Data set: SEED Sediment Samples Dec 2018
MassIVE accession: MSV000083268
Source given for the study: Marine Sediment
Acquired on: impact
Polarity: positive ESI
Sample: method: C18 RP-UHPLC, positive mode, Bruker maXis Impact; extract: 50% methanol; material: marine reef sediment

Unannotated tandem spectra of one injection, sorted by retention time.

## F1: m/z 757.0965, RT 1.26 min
"Ion m/z","Abundance"
"136.0725","12"
"140.0686","4"
"644.0106","100"
"645.0084","20"
"646.0239","4"

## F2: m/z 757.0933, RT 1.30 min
"Ion m/z","Abundance"
"136.0726","14"
"140.0697","7"
"644.0106","100"
"645.0137","18"
"646.0168","3"

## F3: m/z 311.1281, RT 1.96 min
"Ion m/z","Abundance"
"84.9617","5"
"141.0226","4"
"148.0078","5"
"179.0461","5"
"181.0607","5"
"215.0728","4"
"217.0839","4"
"247.1149","6"
"248.1065","4"
"249.1564","22"
"250.1579","5"
"265.1215","84"
"266.1267","9"
"283.1339","100"
"284.1337","6"
"301.1432","67"
"302.1463","12"
"311.1302","20"

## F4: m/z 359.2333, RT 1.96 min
"Ion m/z","Abundance"
"100.1149","5"
"202.1037","6"
"209.1640","9"
"237.1437","14"
"246.1486","100"
"247.1508","6"
"249.1591","6"
"265.1209","20"
"283.1311","21"
"284.1427","9"
"301.1461","33"
"311.1325","11"
"329.1404","4"

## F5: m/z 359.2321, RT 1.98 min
"Ion m/z","Abundance"
"202.1051","5"
"209.1614","5"
"237.1419","25"
"246.1477","100"
"249.1565","17"
"265.1236","28"
"283.1336","35"
"301.1463","36"
"302.1464","10"
"311.1295","15"
"319.1087","5"
"329.1455","5"

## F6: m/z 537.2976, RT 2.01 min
"Ion m/z","Abundance"
"249.1564","11"
"265.1240","8"
"283.1350","10"
"301.1446","16"
"311.1279","100"
"312.1307","15"
"329.1389","64"
"330.1375","11"
"491.2906","25"
"492.2935","5"

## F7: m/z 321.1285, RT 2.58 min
"Ion m/z","Abundance"
"145.0168","4"
"163.0300","4"
"189.0426","7"
"207.0530","10"
"233.0691","9"
"251.0774","5"
"261.1308","24"
"262.1329","7"
"277.0979","8"
"299.0514","6"
"319.1357","100"
"321.1327","6"

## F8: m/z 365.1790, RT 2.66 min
"Ion m/z","Abundance"
"233.0670","2"
"347.1669","100"
"348.1730","17"
"349.1703","3"
"365.1787","50"

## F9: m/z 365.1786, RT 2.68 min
"Ion m/z","Abundance"
"233.0699","3"
"347.1682","100"
"348.1709","11"
"349.1723","5"
"363.1564","2"
"365.1786","42"

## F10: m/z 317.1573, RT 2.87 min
"Ion m/z","Abundance"
"188.9208","1"
"317.1568","100"

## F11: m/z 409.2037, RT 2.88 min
"Ion m/z","Abundance"
"391.1945","100"
"392.1981","17"
"407.1899","3"
"409.2036","74"

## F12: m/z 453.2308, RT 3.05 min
"Ion m/z","Abundance"
"233.0696","8"
"435.2204","95"
"436.2229","26"
"451.2137","5"
"453.2314","100"

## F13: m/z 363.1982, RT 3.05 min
"Ion m/z","Abundance"
"361.1833","80"
"363.1988","100"

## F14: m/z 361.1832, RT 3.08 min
"Ion m/z","Abundance"
"361.1828","100"

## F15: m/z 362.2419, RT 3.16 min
"Ion m/z","Abundance"
"362.2418","100"

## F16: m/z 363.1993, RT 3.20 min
"Ion m/z","Abundance"
"362.2411","28"
"363.1437","1"
"363.1993","100"
"363.2482","7"

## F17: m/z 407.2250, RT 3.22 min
"Ion m/z","Abundance"
"405.2096","100"
"407.2242","51"

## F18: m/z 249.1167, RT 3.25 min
"Ion m/z","Abundance"
"100.9908","45"
"117.0381","7"
"119.0013","20"
"126.0431","13"
"139.0514","30"
"143.0016","7"
"145.0171","92"
"148.0561","7"
"152.0591","9"
"161.0641","65"
"163.0277","74"
"174.0719","12"
"181.0376","20"
"183.0773","39"
"187.0280","6"
"189.0436","100"
"190.0462","9"
"196.0853","7"
"205.0905","32"
"207.0540","68"
"208.0579","5"
"215.0586","6"
"225.0663","8"
"227.1035","54"
"231.0533","5"
"233.0696","93"
"234.0731","9"
"249.1166","40"

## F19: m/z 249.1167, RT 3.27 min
"Ion m/z","Abundance"
"100.9908","46"
"117.0389","6"
"119.0016","14"
"124.9915","7"
"126.0439","12"
"139.0515","35"
"143.0006","10"
"145.0169","100"
"148.0562","14"
"152.0578","11"
"160.9908","7"
"161.0644","62"
"163.0275","84"
"174.0720","11"
"179.0009","6"
"181.0380","20"
"183.0782","31"
"187.0293","7"
"189.0433","91"
"196.0841","6"
"205.0904","36"
"207.0543","65"
"215.0597","7"
"225.0659","6"
"227.1029","31"
"233.0696","90"
"234.0731","11"
"249.1158","39"

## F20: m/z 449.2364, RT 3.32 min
"Ion m/z","Abundance"
"87.0438","2"
"89.0572","3"
"133.0854","3"
"147.1037","2"
"177.0650","2"
"177.1117","4"
"449.2366","100"

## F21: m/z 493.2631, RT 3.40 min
"Ion m/z","Abundance"
"491.3184","3"
"493.2630","100"

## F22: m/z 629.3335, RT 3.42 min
"Ion m/z","Abundance"
"233.0675","4"
"251.0854","2"
"277.0956","8"
"303.1118","3"
"321.1284","6"
"347.1337","4"
"365.1492","5"
"391.1631","4"
"409.1865","3"
"497.2274","2"
"541.2524","8"
"542.2511","3"
"569.3154","55"
"570.3165","16"
"571.3161","3"
"585.2793","100"
"586.2830","20"
"587.2919","7"
"611.3281","21"
"612.3275","9"
"622.0210","2"
"627.3083","3"
"627.3456","4"
"629.3355","85"

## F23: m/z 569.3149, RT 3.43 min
"Ion m/z","Abundance"
"293.1432","2"
"569.3157","100"

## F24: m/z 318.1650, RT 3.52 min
"Ion m/z","Abundance"
"89.0593","10"
"100.9916","14"
"111.0418","9"
"120.0465","15"
"145.0166","44"
"161.0640","23"
"163.0281","43"
"174.0733","10"
"181.0365","12"
"183.0780","13"
"189.0425","64"
"190.0459","16"
"195.0606","10"
"196.0866","18"
"207.0545","57"
"208.0580","14"
"227.1027","11"
"233.0698","71"
"234.0723","25"
"251.0801","44"
"252.0833","20"
"259.0839","13"
"277.0966","42"
"278.1006","24"
"294.1448","11"
"315.1553","16"
"315.6573","100"
"316.1586","32"

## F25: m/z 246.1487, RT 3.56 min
"Ion m/z","Abundance"
"100.1116","2"
"109.0773","4"
"139.0626","3"
"148.0058","7"
"160.0859","2"
"165.0329","5"
"166.0171","12"
"174.1027","8"
"183.0427","4"
"183.1084","13"
"184.0273","5"
"187.0993","8"
"188.1188","3"
"192.1166","4"
"193.0993","3"
"201.1277","8"
"202.0377","4"
"210.1320","10"
"215.1342","10"
"219.1337","12"
"224.1385","5"
"228.1375","67"
"229.1415","4"
"237.1434","100"
"238.1478","5"
"246.1487","47"

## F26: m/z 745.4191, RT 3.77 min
"Ion m/z","Abundance"
"129.0547","1"
"743.3990","1"
"745.4204","100"

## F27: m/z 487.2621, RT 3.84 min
"Ion m/z","Abundance"
"89.0602","6"
"133.0851","4"
"145.0844","1"
"177.1118","2"
"207.0553","2"
"217.1050","2"
"233.0701","2"
"261.1316","1"
"277.0967","1"
"305.1548","4"
"317.1542","2"
"349.1853","6"
"361.1815","3"
"393.2105","8"
"394.2150","2"
"405.2073","4"
"428.2329","3"
"437.2359","7"
"438.2414","1"
"449.2375","5"
"462.2394","3"
"462.7422","2"
"463.2437","2"
"481.2621","6"
"484.2534","20"
"484.7542","11"
"485.2602","4"
"487.2613","100"

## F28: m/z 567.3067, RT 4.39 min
"Ion m/z","Abundance"
"89.0588","12"
"133.0845","14"
"144.0751","5"
"166.0878","3"
"177.1103","11"
"393.2065","3"
"437.2317","4"
"449.2318","3"
"481.2611","5"
"493.2624","3"
"525.2863","8"
"526.2911","2"
"537.2838","4"
"538.2859","2"
"565.2983","17"
"565.6339","12"
"567.3055","100"

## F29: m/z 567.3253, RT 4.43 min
"Ion m/z","Abundance"
"80.0542","5"
"87.0430","5"
"89.0580","24"
"101.0592","3"
"102.0646","4"
"124.0798","4"
"133.0852","28"
"144.0768","4"
"145.0845","2"
"166.0887","3"
"177.1093","14"
"305.1569","2"
"349.1811","3"
"437.2307","4"
"481.2623","6"
"482.2642","3"
"525.2837","9"
"537.2835","3"
"563.3063","5"
"564.3027","100"
"565.3058","35"
"565.6395","3"

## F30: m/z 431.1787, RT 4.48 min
"Ion m/z","Abundance"
"124.9370","15"
"142.9480","1"
"185.1142","4"
"186.1175","1"
"287.0631","11"
"288.0670","1"
"431.1784","100"

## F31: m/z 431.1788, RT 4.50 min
"Ion m/z","Abundance"
"120.9938","1"
"124.9373","19"
"142.9478","1"
"183.0989","1"
"185.1133","5"
"201.1120","2"
"231.0011","1"
"287.0634","15"
"288.0725","1"
"415.2305","2"
"429.1496","1"
"431.1781","100"

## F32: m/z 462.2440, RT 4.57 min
"Ion m/z","Abundance"
"114.0677","4"
"133.0841","4"
"148.0397","11"
"201.1130","17"
"245.1414","6"
"305.1530","4"
"417.1800","9"
"459.2570","100"
"460.2589","30"
"462.2400","7"

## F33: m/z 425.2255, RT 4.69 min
"Ion m/z","Abundance"
"83.0829","7"
"111.0410","6"
"125.0942","9"
"133.0842","9"
"171.0983","52"
"189.0437","8"
"207.0527","17"
"215.1271","34"
"217.0585","26"
"240.1133","7"
"251.0755","10"
"259.1188","7"
"275.0985","20"
"288.1503","6"
"293.1170","7"
"305.1559","7"
"321.1302","7"
"339.1925","9"
"361.2015","7"
"365.1671","8"
"405.7286","8"
"423.2193","9"
"425.2246","100"

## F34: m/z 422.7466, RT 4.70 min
"Ion m/z","Abundance"
"121.0745","13"
"171.0979","100"
"172.1020","16"
"185.1177","19"
"215.1270","22"
"217.0613","80"
"218.0661","15"
"235.0742","20"
"237.1103","16"
"240.1084","14"
"275.1020","51"
"293.1110","41"
"305.1561","18"
"365.1699","15"

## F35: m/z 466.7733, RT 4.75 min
"Ion m/z","Abundance"
"89.0589","13"
"97.1005","8"
"121.0732","8"
"125.0975","14"
"133.0846","8"
"144.0770","4"
"166.0889","5"
"185.1196","7"
"197.1162","15"
"198.1217","4"
"199.1350","9"
"215.1271","100"
"216.1301","9"
"217.1332","5"
"218.1002","5"
"251.1412","6"
"255.1243","6"
"259.0846","7"
"295.1627","8"
"305.1546","7"
"317.1740","8"
"317.6765","5"
"347.2009","5"
"361.2025","6"
"427.7466","7"
"449.7668","4"

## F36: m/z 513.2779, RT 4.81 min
"Ion m/z","Abundance"
"97.0997","2"
"107.0838","2"
"125.0945","2"
"133.0849","3"
"135.0823","1"
"166.0894","1"
"169.1211","2"
"197.1152","4"
"199.0914","2"
"215.1280","18"
"216.1315","4"
"255.1225","2"
"259.1197","1"
"273.1525","2"
"317.1764","3"
"361.2017","2"
"449.2553","1"
"493.2851","3"
"511.2532","2"
"513.2781","100"

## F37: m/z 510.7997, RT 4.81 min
"Ion m/z","Abundance"
"89.0590","12"
"97.0996","10"
"99.0433","5"
"121.0738","12"
"133.0851","31"
"141.0930","5"
"144.0756","10"
"177.1112","7"
"185.1177","8"
"197.1164","10"
"199.1333","13"
"215.1282","100"
"216.1323","7"
"259.1544","10"
"295.1599","8"
"361.2071","9"
"383.2199","7"
"405.2312","7"
"481.2578","8"

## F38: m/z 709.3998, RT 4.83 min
"Ion m/z","Abundance"
"89.0576","1"
"229.1413","1"
"467.2145","1"
"468.2216","1"
"489.1998","4"
"490.2023","2"
"505.1648","1"
"527.1525","1"
"533.1703","1"
"534.1671","1"
"693.3651","2"
"693.8605","1"
"706.4205","1"
"707.3763","3"
"709.3978","100"

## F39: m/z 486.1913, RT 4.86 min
"Ion m/z","Abundance"
"95.0869","17"
"133.0848","7"
"137.1329","39"
"138.1361","8"
"143.1061","33"
"148.0403","8"
"149.0226","100"
"150.0254","8"
"154.1575","12"
"166.0492","19"
"167.0557","5"
"171.0059","29"
"178.0477","6"
"204.9812","16"
"215.1276","13"
"222.9913","8"
"241.0048","8"
"259.0134","5"
"302.1770","13"
"303.1740","7"
"319.2032","10"
"334.0033","7"
"352.0126","16"
"370.0210","25"
"388.0324","33"
"389.0361","5"
"484.2677","7"
"486.1856","10"

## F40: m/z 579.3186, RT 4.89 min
"Ion m/z","Abundance"
"89.0598","11"
"97.0988","5"
"102.0625","4"
"121.0736","8"
"125.0975","6"
"132.9884","4"
"133.0867","11"
"151.1103","4"
"177.1133","7"
"185.1174","6"
"199.1335","4"
"215.1266","42"
"216.1354","5"
"259.1535","10"
"317.1802","6"
"435.2422","4"
"576.4017","4"
"577.3071","6"
"577.3785","4"
"579.3164","100"

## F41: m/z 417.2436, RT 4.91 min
"Ion m/z","Abundance"
"199.1325","18"
"261.1310","86"
"262.1326","20"
"351.2010","10"
"417.2449","100"

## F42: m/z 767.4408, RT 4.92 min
"Ion m/z","Abundance"
"87.0446","1"
"89.0602","1"
"109.1027","1"
"121.0774","1"
"125.0966","1"
"133.0850","5"
"145.0841","1"
"160.0759","1"
"171.1015","1"
"177.1143","2"
"199.1329","12"
"200.1345","2"
"215.1272","12"
"216.1291","2"
"221.1386","1"
"225.1506","1"
"251.1383","1"
"259.1541","2"
"303.1817","1"
"351.2097","1"
"352.2063","1"
"764.4249","1"
"764.9352","1"
"765.4200","1"
"767.4402","100"

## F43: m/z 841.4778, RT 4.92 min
"Ion m/z","Abundance"
"133.0857","2"
"229.1470","3"
"351.2047","9"
"352.2069","3"
"763.9147","2"
"838.5068","3"
"839.4624","9"
"841.4789","100"

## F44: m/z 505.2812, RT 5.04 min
"Ion m/z","Abundance"
"109.1016","4"
"155.1097","4"
"174.0712","3"
"199.1330","82"
"200.1352","14"
"250.1802","3"
"481.2578","3"
"502.2693","4"
"503.2165","3"
"503.2520","4"
"503.7723","3"
"505.2794","100"

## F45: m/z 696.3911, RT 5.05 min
"Ion m/z","Abundance"
"89.0577","4"
"109.0994","4"
"121.0744","2"
"133.0852","11"
"177.1137","3"
"199.1317","30"
"200.1339","4"
"213.1522","3"
"215.1271","3"
"243.1578","8"
"287.1785","2"
"299.1210","3"
"383.2217","2"
"405.2285","3"
"449.2523","2"
"450.8953","2"
"581.3118","2"
"613.3393","3"
"625.3369","2"
"635.3727","2"
"669.3659","2"
"693.4033","50"
"693.8837","4"
"694.4034","26"
"696.3917","100"

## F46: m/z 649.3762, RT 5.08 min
"Ion m/z","Abundance"
"133.1010","1"
"199.1362","1"
"213.1479","8"
"214.1567","1"
"258.1840","3"
"287.2124","3"
"302.1747","2"
"331.1996","2"
"628.6751","2"
"629.3474","1"
"646.8593","1"
"647.3595","4"
"647.4158","12"
"649.3754","100"

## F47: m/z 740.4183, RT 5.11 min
"Ion m/z","Abundance"
"133.0867","4"
"199.1331","24"
"200.1364","3"
"213.1492","9"
"613.3354","2"
"737.4289","100"
"738.4329","50"
"740.4157","47"

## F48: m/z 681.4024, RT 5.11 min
"Ion m/z","Abundance"
"80.9481","4"
"109.1033","3"
"133.0854","5"
"199.1331","7"
"658.3723","4"
"678.7284","4"
"679.3860","7"
"681.4012","100"

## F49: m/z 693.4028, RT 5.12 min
"Ion m/z","Abundance"
"89.0614","2"
"199.1323","2"
"213.1488","11"
"214.1519","2"
"525.3120","1"
"688.0569","1"
"690.3929","1"
"691.3909","2"
"693.4056","100"

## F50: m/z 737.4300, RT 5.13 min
"Ion m/z","Abundance"
"89.0596","2"
"120.0781","1"
"128.9518","2"
"133.0864","2"
"199.1334","2"
"213.1470","7"
"214.1557","2"
"716.7433","1"
"734.4239","4"
"735.4271","2"
"737.4289","100"

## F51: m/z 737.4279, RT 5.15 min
"Ion m/z","Abundance"
"89.0591","2"
"133.0839","1"
"213.1480","19"
"214.1511","2"
"215.1540","1"
"239.1614","1"
"351.2011","2"
"413.1717","2"
"431.1823","3"
"695.4083","1"
"716.7283","1"
"717.0677","1"
"717.4006","1"
"735.4103","4"
"737.4286","100"
